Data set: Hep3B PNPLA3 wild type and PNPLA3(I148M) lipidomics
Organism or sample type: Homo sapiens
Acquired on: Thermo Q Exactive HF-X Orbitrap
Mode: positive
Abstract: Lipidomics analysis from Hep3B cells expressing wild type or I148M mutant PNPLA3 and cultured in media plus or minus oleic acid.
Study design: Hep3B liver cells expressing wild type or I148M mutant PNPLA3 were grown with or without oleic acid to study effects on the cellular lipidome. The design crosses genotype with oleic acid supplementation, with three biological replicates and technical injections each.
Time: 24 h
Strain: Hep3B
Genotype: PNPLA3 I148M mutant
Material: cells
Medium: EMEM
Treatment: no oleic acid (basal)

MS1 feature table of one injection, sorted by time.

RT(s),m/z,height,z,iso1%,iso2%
861,662.571,1.8e6,-,-,-
861,778.614,1.1e6,-,-,-
861,1372.129,1.1e6,-,-,-
861,1610.206,9.2e5,1,126,53
861,788.455,9.2e5,-,-,-
861,1585.194,8.4e5,-,-,-
861,576.570,6.6e5,-,-,-
861,1636.221,6.5e5,-,-,-
862,788.700,5.1e6,1,50,-
862,762.680,2.0e6,-,-,-
862,800.554,1.8e6,-,-,-
862,763.638,1.7e6,-,-,-
862,788.750,1.4e6,-,-,-
862,663.576,1.3e6,-,-,-
862,579.534,1.2e6,1,58,-
862,738.622,1.1e6,-,-,-
862,858.667,9.8e5,-,-,-
862,794.566,2.7e6,1,75,-
862,214.463,2.1e6,-,-,-
862,768.796,1.0e6,-,-,-
862,1391.101,8.7e5,1,81,-
862,598.540,8.6e5,-,-,-
862,1525.191,7.6e5,-,-,-
862,806.637,7.1e5,-,-,-
862,918.619,6.9e5,-,-,-
863,788.681,8.0e6,1,44,-
863,1576.225,4.5e6,1,95,46
863,631.565,4.5e6,1,50,-
863,1586.205,1.5e6,1,74,-
863,1563.202,1.1e6,-,-,-
863,807.873,1.0e6,-,-,-
863,1544.161,9.5e5,1,92,109
863,734.603,7.1e5,-,-,-
864,1550.210,2.6e6,1,102,64
864,1602.240,2.4e6,1,115,61
864,512.415,1.0e6,-,-,-
864,756.479,9.4e5,-,-,-
864,821.472,9.4e5,-,-,-
864,811.100,9.2e5,-,-,-
864,571.461,7.7e5,-,-,-
864,203.654,6.6e5,-,-,-
865,872.566,7.4e5,-,-,-
866,833.650,5.4e6,1,60,-
866,1560.193,4.4e6,1,91,51
866,1518.145,2.8e6,1,72,61
866,788.726,2.1e6,1,60,-
866,1558.240,7.9e5,-,-,-
867,795.133,2.6e6,-,-,-
867,782.178,2.6e6,-,-,-
867,783.169,1.3e6,-,-,-
867,1557.155,9.9e5,-,-,-
867,1417.117,7.4e5,-,-,-
867,302.791,6.8e5,-,-,-
868,1508.162,2.7e6,1,98,51
868,752.572,1.2e6,-,-,-
868,796.148,1.1e6,-,-,-
869,808.666,3.0e6,1,76,-
869,1582.172,8.4e5,-,-,-
869,916.678,6.7e5,-,-,-
869,203.659,6.2e5,-,-,-
869,789.533,2.3e6,1,64,-
869,789.550,1.7e6,-,-,-
869,1556.161,1.3e6,-,-,-
869,814.561,1.1e6,-,-,-
869,740.639,9.6e5,-,-,-
869,784.520,9.3e5,-,-,-
869,830.648,9.1e5,-,-,-
869,1514.114,8.5e5,1,130,75
869,830.521,7.4e5,-,-,-
869,1572.187,6.3e5,-,-,-
870,835.657,8.7e5,-,-,-
870,788.195,7.8e5,-,-,-
871,778.576,2.3e6,1,47,-
871,659.597,1.4e6,-,-,-
871,789.019,1.2e6,-,-,-
871,820.621,1.0e6,-,-,-
871,1568.165,9.7e5,1,117,80
871,936.651,8.1e5,-,-,-
871,716.552,7.4e5,-,-,-
871,788.457,7.4e5,-,-,-
871,681.581,7.3e5,-,-,-
872,785.588,6.5e6,-,-,-
872,1337.866,4.9e6,1,79,36
872,1354.893,3.4e6,1,84,39
872,214.466,1.7e6,-,-,-
872,788.209,9.3e5,-,-,-
872,736.575,7.1e5,-,-,-
873,1359.847,2.3e6,1,71,30
873,1610.211,1.1e6,1,71,-
873,809.587,7.6e5,-,-,-
873,659.512,7.1e5,-,-,-
874,1172.763,1.1e6,-,-,-
874,788.480,1.0e6,-,-,-
874,800.107,1.0e6,-,-,-
874,789.729,8.5e5,-,-,-
874,788.776,8.3e5,-,-,-
874,806.567,7.5e5,-,-,-
874,852.647,7.2e5,-,-,-
875,892.606,1.7e6,1,63,-
875,814.720,1.1e6,-,-,-
875,1598.205,7.4e5,1,87,-
876,832.654,2.6e6,-,-,-
877,214.462,1.0e6,-,-,-
877,891.665,9.4e5,-,-,-
877,858.669,7.1e5,-,-,-
877,707.541,6.1e5,-,-,-
878,788.682,5.2e6,-,-,-
878,848.616,3.9e6,1,60,23
878,227.070,1.3e6,-,-,-
878,946.571,1.0e6,-,-,-
878,811.100,9.9e5,-,-,-
878,814.704,7.5e5,-,-,-
878,626.586,7.0e5,-,-,-
878,644.597,7.0e5,-,-,-
879,565.566,6.1e6,1,39,9
879,859.251,8.5e5,1,75,-
879,756.551,6.1e5,-,-,-
880,878.586,1.5e6,1,43,-
880,766.573,8.0e5,1,55,-
882,804.634,1.8e6,1,30,-
882,655.565,1.3e6,1,42,-
882,764.642,7.8e5,-,-,-
882,894.618,7.0e5,1,74,-
883,782.652,2.8e6,1,50,19
883,662.571,9.7e5,1,45,-
883,1120.770,9.0e5,1,87,-
883,1584.192,7.5e5,1,114,-
884,1328.877,1.8e6,1,58,35
884,1510.936,6.0e5,1,93,-
885,838.631,8.1e6,-,-,-
885,807.634,4.1e6,1,51,-
885,1311.850,2.8e6,1,72,40
885,845.609,1.7e6,1,32,-
885,1333.831,1.1e6,1,86,52
885,780.552,6.1e5,-,-,-
885,667.527,6.0e5,-,-,-
886,842.654,1.9e6,-,-,-
886,988.729,1.5e6,1,66,16
889,844.607,2.9e6,-,-,-
889,688.520,8.8e5,-,-,-
889,568.567,7.3e5,1,41,-
890,841.650,6.1e6,-,-,-
890,839.635,4.2e6,-,-,-
890,1307.855,1.3e6,1,59,25
890,562.556,6.5e5,1,51,-
891,686.573,4.1e6,1,52,-
891,707.498,1.6e6,1,61,-
891,341.305,7.0e5,1,26,-
892,691.527,3.0e6,1,55,-
892,734.605,7.2e5,-,-,-
893,729.661,1.9e6,1,42,-
894,723.601,3.7e6,-,-,-
894,778.623,8.6e5,-,-,-
895,746.656,2.1e6,1,23,-
895,860.615,9.6e5,1,56,-
895,632.598,7.6e5,1,62,-
895,725.687,7.4e5,-,-,-
895,1006.859,7.1e5,1,50,-
895,1027.912,1.1e6,-,-,-
896,776.616,5.5e6,1,46,-
896,1156.769,2.6e6,1,82,37
896,707.605,1.7e6,1,48,-
896,654.579,1.2e6,1,46,-
896,630.617,8.7e5,1,46,-
896,614.586,7.2e5,1,39,-
897,745.656,4.1e6,-,-,-
897,1151.813,3.2e6,1,66,26
897,831.694,1.6e6,1,43,17
897,1005.855,1.2e6,-,-,-
897,1116.777,7.4e5,1,69,31
898,688.587,5.6e6,1,50,13
898,693.543,5.4e6,1,45,11
898,724.604,1.9e6,-,-,-
898,671.561,1.1e6,1,42,-
898,868.606,1.0e6,1,52,-
899,709.517,2.0e6,1,46,18
899,1028.917,8.4e5,-,-,-
900,761.651,3.5e6,1,45,-
900,271.151,7.3e5,-,-,-
901,796.665,1.7e6,1,55,14
901,735.532,1.3e6,1,51,-
901,818.646,1.2e6,1,49,-
902,719.558,3.1e6,1,52,18
902,821.651,2.0e6,-,-,-
902,697.577,6.7e5,1,47,-
903,714.603,3.8e6,1,54,-
903,822.636,3.2e6,1,52,12
903,794.566,2.1e6,1,52,-
903,828.692,1.3e6,-,-,-
904,818.590,3.0e6,1,52,-
904,1484.919,2.2e6,1,76,32
904,631.566,2.1e6,1,37,15
905,804.590,7.5e6,1,53,17
905,1337.866,1.6e6,1,70,38
905,829.685,1.4e6,-,-,-
906,1354.892,1.1e6,1,86,43
907,802.676,1.2e6,-,-,-
907,1201.992,1.1e6,1,70,43
907,1281.840,5.7e6,1,76,32
907,607.469,4.7e6,1,36,10
907,1155.046,3.3e6,1,87,35
907,1150.782,1.8e6,1,56,46
907,820.591,6.9e5,-,-,-
907,830.684,6.2e5,-,-,-
908,1160.002,8.1e6,1,72,31
908,848.612,1.7e6,1,49,-
908,569.514,8.8e5,-,-,-
908,834.601,6.6e5,1,63,-
909,1181.062,6.9e6,1,78,40
909,663.453,3.1e6,1,58,20
909,680.480,1.7e6,1,57,-
909,679.481,1.0e6,-,-,-
910,1207.078,5.8e6,1,90,43
910,1125.798,2.7e6,1,66,21
910,595.529,2.4e6,1,43,-
910,1130.753,1.6e6,1,70,29
910,214.465,6.5e5,-,-,-
911,688.587,2.1e6,1,50,-
911,482.405,1.5e6,-,-,-
911,1228.007,1.1e6,1,80,38
911,644.494,1.0e6,-,-,-
911,1090.760,8.1e5,1,65,-
911,604.601,7.9e5,1,58,-
911,265.252,6.4e5,-,-,-
912,1233.094,3.4e6,1,81,38
912,614.483,2.0e6,-,-,-
912,621.545,1.9e6,1,45,22
912,367.320,1.2e6,-,-,-
912,723.510,7.8e5,1,50,-
912,850.628,7.6e5,-,-,-
913,1238.049,7.5e6,1,79,38
913,658.510,1.6e6,-,-,-
913,311.258,1.0e6,-,-,-
913,902.817,6.8e5,-,-,-
913,1254.021,6.4e5,1,102,-
913,1291.861,5.9e5,1,75,53
914,659.501,6.6e6,1,45,15
914,1259.108,9.2e5,1,72,33
915,1264.063,3.3e6,1,70,25
915,846.637,2.8e6,1,57,-
915,830.651,8.6e5,-,-,-
916,341.305,6.9e6,1,24,-
916,803.635,5.0e6,-,-,-
916,645.545,4.9e6,1,46,10
916,866.662,2.6e6,1,62,-
916,1288.064,2.5e6,1,95,49
916,1262.049,2.1e6,1,87,-
916,770.649,1.3e6,1,44,-
916,627.533,7.8e5,-,-,-
916,287.236,7.4e5,-,-,-
917,798.600,7.3e6,1,48,21
917,361.273,1.8e6,1,23,-
917,972.734,1.6e6,1,57,19
917,668.617,1.2e6,-,-,-
917,836.615,2.6e6,1,63,-
917,1312.065,1.4e6,1,98,49
917,807.607,6.6e5,-,-,-
918,824.615,7.8e6,1,52,15
918,828.647,5.6e6,1,49,-
918,730.574,2.4e6,1,49,-
918,890.663,2.1e6,1,56,-
918,552.571,1.4e6,1,40,-
918,714.603,8.8e5,1,47,-
919,826.679,5.6e6,1,49,12
919,825.686,2.4e6,-,-,-
919,808.666,2.1e6,1,63,19
919,646.612,8.2e5,1,40,-
920,988.729,7.8e5,1,56,28
921,688.587,1.5e6,-,-,-
921,709.518,6.1e5,1,44,-
922,693.543,1.6e6,1,48,-
922,271.151,9.6e5,-,-,-
923,707.606,1.8e6,-,-,-
923,822.600,1.4e6,1,54,-
923,1485.953,8.2e5,1,89,45
925,749.606,1.1e6,1,63,-
925,744.648,1.0e6,-,-,-
926,708.609,9.5e5,-,-,-
926,707.491,7.2e5,-,-,-
927,730.661,1.0e6,-,-,-
927,670.546,7.0e5,-,-,-
929,664.587,1.5e6,-,-,-
929,946.718,1.0e6,1,70,23
929,1134.787,3.2e6,1,74,38
929,1287.827,7.7e5,1,61,-
929,1151.814,6.1e5,1,108,42
930,642.579,7.5e6,1,47,10
930,620.598,7.1e6,1,46,10
930,602.587,6.7e6,1,49,12
930,1265.846,3.5e6,1,73,29
930,664.635,2.4e6,-,-,-
930,369.351,1.2e6,1,34,-
930,1325.867,1.1e6,1,73,34
930,796.667,7.5e5,1,58,-
930,870.627,7.0e5,-,-,-
930,658.553,7.0e5,1,50,-
930,1282.872,6.7e5,1,71,-
931,772.620,2.6e6,-,-,-
931,634.613,1.3e6,1,47,-
931,798.637,8.5e5,-,-,-
931,656.595,6.9e5,-,-,-
932,578.587,3.7e6,1,37,8
932,1027.912,1.2e6,-,-,-
933,605.511,8.9e5,1,38,-
933,600.569,7.5e5,1,41,-
934,616.564,4.0e6,1,43,11
934,638.619,1.0e6,1,42,-
935,594.582,5.1e6,1,42,10
935,576.571,4.6e6,1,41,-
935,643.527,2.6e6,1,47,13
935,933.270,1.8e6,-,-,-
935,934.270,1.8e6,1,86,51
935,638.572,1.8e6,-,-,-
935,659.502,8.3e5,1,43,-
937,647.459,1.5e6,1,50,-
938,822.636,2.6e6,-,-,-
939,1148.802,6.7e5,1,62,-
940,874.631,4.7e6,1,61,17
940,686.656,4.6e6,1,48,12
940,713.665,1.7e6,1,36,-
940,664.587,9.2e5,-,-,-
940,691.610,8.7e5,1,53,-
940,1054.707,7.2e5,1,74,-
940,262.253,6.1e5,-,-,-
941,669.629,6.1e6,1,49,13
941,1314.201,3.7e6,1,88,41
941,684.569,3.3e6,1,46,14
941,823.639,1.5e6,-,-,-
941,610.591,1.4e6,1,50,-
941,972.734,1.4e6,1,51,27
941,771.638,1.0e6,-,-,-
941,729.690,7.7e5,1,73,41
942,848.652,7.3e6,1,58,-
942,649.660,1.8e6,-,-,-
942,652.622,9.8e5,1,42,-
942,1292.218,7.4e5,-,-,-
942,792.671,7.7e6,1,56,20
942,1262.168,8.2e5,1,86,-
942,608.597,7.0e5,-,-,-
942,773.623,6.3e5,-,-,-
942,1478.270,6.2e5,1,116,-
942,854.717,6.0e5,-,-,-
943,576.571,4.9e6,1,44,12
943,594.581,4.8e6,1,47,10
943,1481.272,6.9e5,1,89,38
944,616.563,3.4e6,1,47,12
944,750.628,9.9e5,-,-,-
944,795.673,7.8e5,-,-,-
945,650.663,1.1e6,-,-,-
945,897.636,9.8e5,1,58,-
945,798.598,7.4e5,-,-,-
946,1626.362,7.9e5,1,104,70
946,971.640,6.9e5,-,-,-
947,748.621,6.5e6,1,48,-
947,903.653,1.5e6,1,56,-
947,819.693,1.2e6,1,52,-
947,821.650,1.0e6,-,-,-
947,940.853,9.5e5,1,52,-
947,203.417,8.3e5,-,-,-
947,833.160,7.1e5,-,-,-
947,854.662,6.8e5,-,-,-
947,813.264,6.5e5,1,49,-
948,526.431,2.0e6,-,-,-
948,806.939,1.8e6,-,-,-
948,820.513,1.7e6,-,-,-
948,426.319,1.1e6,2,46,-
948,807.931,9.5e5,-,-,-
948,821.529,8.8e5,-,-,-
948,836.170,7.8e5,-,-,-
948,214.464,7.5e5,-,-,-
948,446.833,6.1e5,2,69,-
949,774.637,2.9e6,1,52,10
949,813.774,2.4e6,1,61,-
949,916.678,2.3e6,1,64,-
949,857.721,7.5e5,-,-,-
949,688.586,6.0e5,-,-,-
950,939.847,1.6e6,-,-,-
950,633.580,1.4e6,1,38,-
950,626.571,1.4e6,1,55,-
950,796.583,1.3e6,1,52,-
950,826.674,8.8e5,1,78,-
950,1445.207,8.5e5,-,-,-
950,659.598,6.0e5,-,-,-
950,631.527,1.8e6,1,42,-
950,822.597,6.9e5,1,54,-
950,647.501,6.0e5,-,-,-
951,669.598,1.4e6,1,26,-
951,584.576,6.2e5,1,54,-
951,1387.879,5.9e5,-,-,-
952,848.615,6.6e6,1,56,-
952,1122.787,4.6e6,1,66,26
952,658.552,1.3e6,-,-,-
952,1365.898,1.2e6,1,101,47
952,1355.878,1.1e6,1,89,32
952,657.543,8.9e5,-,-,-
952,652.588,8.9e5,1,51,-
952,1382.925,8.6e5,1,76,-
952,1139.813,8.0e5,1,75,-
952,1144.769,7.2e5,1,62,-
952,1251.116,6.4e5,1,103,-
